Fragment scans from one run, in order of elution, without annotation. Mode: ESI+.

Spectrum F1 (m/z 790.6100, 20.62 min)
(184.0733;100)
(186.0775;43)
(185.0768;42)
(187.0811;9)

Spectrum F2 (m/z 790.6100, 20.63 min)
(184.0301;100)
(185.0358;54)
(186.0383;47)
(187.0382;11)

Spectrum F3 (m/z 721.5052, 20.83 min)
(183.9857;100)
(185.0212;15)
(597.6777;10)
(596.5654;6)
(663.5547;6)
(186.0618;5)
(575.7020;5)

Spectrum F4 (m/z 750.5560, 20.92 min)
(183.9705;100)
(625.5242;77)
(626.5397;64)
(390.2461;33)
(184.9861;19)
(364.2276;11)
(707.6244;11)
(732.5144;11)
(392.3112;7)
(361.2812;7)
(706.5580;6)
(609.5856;6)
(387.2033;4)
(663.4688;4)
(603.6411;4)
(186.0379;4)

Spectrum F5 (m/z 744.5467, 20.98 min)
(603.7543;100)
(604.3720;49)
(184.1151;28)
(603.1233;5)

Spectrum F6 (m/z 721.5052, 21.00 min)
(184.0733;100)
(185.0768;20)
(186.0775;11)

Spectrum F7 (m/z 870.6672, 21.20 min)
(184.0732;100)
(117.0901;4)
(661.7866;4)

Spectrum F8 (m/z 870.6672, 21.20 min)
(812.7142;100)
(811.6663;13)

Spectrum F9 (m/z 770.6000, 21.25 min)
(184.0358;100)
(710.6683;54)
(711.6232;28)
(504.4229;9)
(709.7410;6)
(629.6164;5)

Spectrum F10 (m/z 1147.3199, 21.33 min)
(1112.2550;100)
(429.1566;57)
(503.2004;18)
(826.5931;17)
(1128.7712;15)
(837.7100;15)
(266.9081;15)
(768.6434;15)
(839.3625;14)
(504.2623;13)
(1130.4080;13)
(356.1955;13)
(984.9215;10)
(817.8268;10)
(784.8315;9)
(999.1545;9)
(255.0856;9)
(1046.6523;9)
(281.1296;9)
(355.0660;8)
(506.4905;8)
(430.0614;7)

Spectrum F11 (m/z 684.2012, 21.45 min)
(359.0286;100)
(341.0178;100)
(355.0703;78)
(221.0845;49)
(429.0885;47)
(149.0450;37)
(225.0432;36)
(285.0097;24)
(239.0951;19)
(400.9846;19)
(281.0512;18)
(299.0619;18)
(475.0031;8)
(223.0638;8)
(266.9990;7)
(418.9951;7)
(167.0555;6)
(147.0658;6)
(207.0325;5)
(415.0364;4)

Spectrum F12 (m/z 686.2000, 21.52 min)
(361.0261;100)
(341.0176;94)
(343.0157;91)
(359.0286;90)
(221.0844;74)
(357.0677;66)
(355.0702;65)
(149.0449;61)
(342.0184;58)
(360.0289;52)
(225.0433;52)
(431.0874;43)
(356.0710;37)
(285.0095;31)
(239.0952;30)
(402.9826;24)
(281.0508;22)
(429.0882;22)
(299.0613;21)
(227.0395;18)
(223.0788;18)
(430.0892;17)

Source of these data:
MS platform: LTQ Velos ETD
Preparation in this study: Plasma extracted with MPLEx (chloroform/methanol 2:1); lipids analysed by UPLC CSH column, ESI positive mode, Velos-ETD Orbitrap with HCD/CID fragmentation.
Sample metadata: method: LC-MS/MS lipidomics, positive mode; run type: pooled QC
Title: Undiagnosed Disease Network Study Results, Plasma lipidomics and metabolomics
